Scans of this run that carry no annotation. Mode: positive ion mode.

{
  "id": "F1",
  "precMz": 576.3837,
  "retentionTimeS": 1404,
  "mzs": [576.383,265.961,129.988,304.974],
  "intensities": [100,8,5,4]
}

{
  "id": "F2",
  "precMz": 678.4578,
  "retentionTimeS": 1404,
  "mzs": [678.458,677.452,677.953],
  "intensities": [100,54,52]
}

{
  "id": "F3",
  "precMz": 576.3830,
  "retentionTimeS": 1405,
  "mzs": [576.384,265.963,304.974],
  "intensities": [100,5,2]
}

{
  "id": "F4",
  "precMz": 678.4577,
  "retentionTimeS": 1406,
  "mzs": [678.458,677.452,677.954],
  "intensities": [100,54,44]
}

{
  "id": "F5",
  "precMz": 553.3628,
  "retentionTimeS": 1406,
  "mzs": [553.362,551.355],
  "intensities": [100,21]
}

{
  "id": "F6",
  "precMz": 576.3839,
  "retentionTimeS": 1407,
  "mzs": [576.383,265.962,304.973],
  "intensities": [100,3,2]
}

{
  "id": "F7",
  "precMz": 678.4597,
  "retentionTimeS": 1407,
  "mzs": [678.459,576.382],
  "intensities": [100,5]
}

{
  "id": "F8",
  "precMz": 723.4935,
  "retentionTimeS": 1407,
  "mzs": [723.495,721.477,721.980,115.086,703.596],
  "intensities": [100,15,9,5,5]
}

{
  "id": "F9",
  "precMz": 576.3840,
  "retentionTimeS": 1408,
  "mzs": [576.384,265.963,304.973,129.988],
  "intensities": [100,2,1,1]
}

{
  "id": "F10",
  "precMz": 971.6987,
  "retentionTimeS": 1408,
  "mzs": [971.699,430.913,226.951,90.977],
  "intensities": [100,2,2,1]
}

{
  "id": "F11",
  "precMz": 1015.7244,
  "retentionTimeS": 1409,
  "mzs": [1015.725,733.467,226.952,90.977,469.926],
  "intensities": [100,2,1,1,1]
}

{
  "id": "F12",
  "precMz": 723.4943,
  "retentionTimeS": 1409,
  "mzs": [723.495,721.478,721.978,70.066,703.593,115.086],
  "intensities": [100,8,6,3,3,3]
}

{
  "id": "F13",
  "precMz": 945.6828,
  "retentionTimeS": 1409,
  "mzs": [945.683,943.648,90.977,226.952,265.963],
  "intensities": [100,4,3,2,2]
}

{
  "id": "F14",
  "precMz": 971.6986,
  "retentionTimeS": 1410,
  "mzs": [971.698,689.444,761.464,90.977,771.522],
  "intensities": [100,1,1,1,1]
}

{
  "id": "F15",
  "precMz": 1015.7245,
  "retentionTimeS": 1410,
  "mzs": [1015.724,733.465,815.548,805.489,734.472,90.976],
  "intensities": [100,1,1,1,1,1]
}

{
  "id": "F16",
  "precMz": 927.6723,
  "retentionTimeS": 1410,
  "mzs": [927.674,645.420,226.951],
  "intensities": [100,1,1]
}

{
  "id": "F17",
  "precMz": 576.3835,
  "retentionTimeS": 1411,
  "mzs": [576.383,265.963,304.972,129.988],
  "intensities": [100,2,1,1]
}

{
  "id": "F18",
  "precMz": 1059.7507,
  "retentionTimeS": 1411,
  "mzs": [1059.751,777.497,859.576,778.502,849.519],
  "intensities": [100,2,2,1,1]
}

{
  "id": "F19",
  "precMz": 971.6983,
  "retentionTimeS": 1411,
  "mzs": [971.698,689.443,771.521,761.463,690.446],
  "intensities": [100,1,1,1,1]
}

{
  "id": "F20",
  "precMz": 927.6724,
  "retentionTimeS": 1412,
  "mzs": [927.672,645.416],
  "intensities": [100,1]
}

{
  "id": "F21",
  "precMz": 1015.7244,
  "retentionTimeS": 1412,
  "mzs": [1015.724,733.470,815.545,805.489,816.551,734.473],
  "intensities": [100,2,1,1,1,1]
}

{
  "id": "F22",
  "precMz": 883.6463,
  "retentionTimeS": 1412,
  "mzs": [883.646],
  "intensities": [100]
}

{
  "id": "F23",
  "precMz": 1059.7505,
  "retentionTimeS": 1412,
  "mzs": [1059.752,777.495,859.575,778.501,860.581,849.519],
  "intensities": [100,3,3,2,2,1]
}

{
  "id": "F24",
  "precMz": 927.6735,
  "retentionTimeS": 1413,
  "mzs": [927.673,645.417,727.497],
  "intensities": [100,1,1]
}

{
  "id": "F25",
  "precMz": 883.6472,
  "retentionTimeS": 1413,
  "mzs": [883.648],
  "intensities": [100]
}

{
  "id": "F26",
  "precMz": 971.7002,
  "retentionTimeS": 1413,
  "mzs": [971.700,689.445,771.524,430.915],
  "intensities": [100,1,1,1]
}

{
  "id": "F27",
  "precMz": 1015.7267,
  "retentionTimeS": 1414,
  "mzs": [1015.726,733.469,90.976],
  "intensities": [100,1,1]
}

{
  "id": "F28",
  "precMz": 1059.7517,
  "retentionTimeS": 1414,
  "mzs": [1059.751,859.573,778.499,777.499],
  "intensities": [100,2,2,2]
}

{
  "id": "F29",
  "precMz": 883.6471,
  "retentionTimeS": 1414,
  "mzs": [883.648,601.393],
  "intensities": [100,1]
}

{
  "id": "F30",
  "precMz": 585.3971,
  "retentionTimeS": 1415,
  "mzs": [585.397,584.372,584.874],
  "intensities": [100,2,2]
}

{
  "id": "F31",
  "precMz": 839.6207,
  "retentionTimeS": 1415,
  "mzs": [839.621,90.977,362.926,226.952,430.914],
  "intensities": [100,1,1,1,1]
}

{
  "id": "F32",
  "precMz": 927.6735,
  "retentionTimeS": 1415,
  "mzs": [927.673,645.416],
  "intensities": [100,1]
}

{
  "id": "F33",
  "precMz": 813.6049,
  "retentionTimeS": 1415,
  "mzs": [813.606,226.952],
  "intensities": [100,3]
}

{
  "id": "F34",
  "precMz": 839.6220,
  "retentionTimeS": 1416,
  "mzs": [839.621,226.952,362.926,90.977],
  "intensities": [100,1,1,1]
}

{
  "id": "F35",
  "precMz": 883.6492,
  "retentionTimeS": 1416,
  "mzs": [883.648,601.394],
  "intensities": [100,1]
}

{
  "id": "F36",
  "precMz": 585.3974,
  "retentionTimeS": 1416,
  "mzs": [585.397,584.371,584.873],
  "intensities": [100,4,2]
}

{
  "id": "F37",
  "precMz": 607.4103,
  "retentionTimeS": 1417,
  "mzs": [607.410,576.385,265.962,576.886,226.951,227.201,129.988,309.278,605.419,90.977],
  "intensities": [100,5,3,2,2,1,1,1,1,1]
}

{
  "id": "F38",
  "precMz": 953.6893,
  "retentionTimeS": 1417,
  "mzs": [953.688,884.651,883.645],
  "intensities": [100,2,2]
}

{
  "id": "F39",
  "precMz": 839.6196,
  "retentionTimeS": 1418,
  "mzs": [839.620,226.951,90.976],
  "intensities": [100,1,1]
}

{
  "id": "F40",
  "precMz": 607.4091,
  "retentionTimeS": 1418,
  "mzs": [607.409,576.383,265.962,226.951,576.885,227.200,90.977,309.277],
  "intensities": [100,3,2,1,1,1,1,1]
}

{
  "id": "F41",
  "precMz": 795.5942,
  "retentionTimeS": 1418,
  "mzs": [795.594,607.409,90.976],
  "intensities": [100,2,1]
}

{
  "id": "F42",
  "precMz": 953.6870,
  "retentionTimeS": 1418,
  "mzs": [953.688],
  "intensities": [100]
}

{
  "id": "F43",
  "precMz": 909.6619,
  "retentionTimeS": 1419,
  "mzs": [909.662,839.620,840.622,226.951],
  "intensities": [100,5,2,1]
}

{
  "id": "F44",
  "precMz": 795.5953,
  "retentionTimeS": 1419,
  "mzs": [795.594,607.412],
  "intensities": [100,1]
}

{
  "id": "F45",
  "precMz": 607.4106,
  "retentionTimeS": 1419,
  "mzs": [607.410,576.384,265.962,576.884,226.952,90.976,227.200,309.278,605.420],
  "intensities": [100,3,2,1,1,1,1,1,1]
}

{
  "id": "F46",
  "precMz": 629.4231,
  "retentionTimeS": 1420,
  "mzs": [629.423,227.200,309.279,598.398],
  "intensities": [100,2,1,1]
}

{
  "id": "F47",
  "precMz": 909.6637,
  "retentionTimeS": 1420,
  "mzs": [909.663,839.621],
  "intensities": [100,2]
}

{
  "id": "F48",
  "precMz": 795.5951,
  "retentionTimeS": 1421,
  "mzs": [795.595],
  "intensities": [100]
}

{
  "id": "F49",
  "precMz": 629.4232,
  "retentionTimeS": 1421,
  "mzs": [629.423,227.200,309.280,598.402],
  "intensities": [100,2,1,1]
}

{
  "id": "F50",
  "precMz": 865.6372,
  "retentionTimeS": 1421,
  "mzs": [865.635,795.592],
  "intensities": [100,2]
}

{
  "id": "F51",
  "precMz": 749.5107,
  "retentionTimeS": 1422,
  "mzs": [749.509,629.420],
  "intensities": [100,2]
}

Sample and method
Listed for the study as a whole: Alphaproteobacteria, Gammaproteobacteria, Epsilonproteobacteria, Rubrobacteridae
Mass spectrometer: maXis
Material: bacterial cells
Method: C18 reversed phase, positive ESI, maXis QToF
Extract: acetone extract of biomass
Data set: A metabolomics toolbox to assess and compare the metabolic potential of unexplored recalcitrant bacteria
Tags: recalcitrant bacteria, marine bacteria, soil bacteria, novel bacteria species
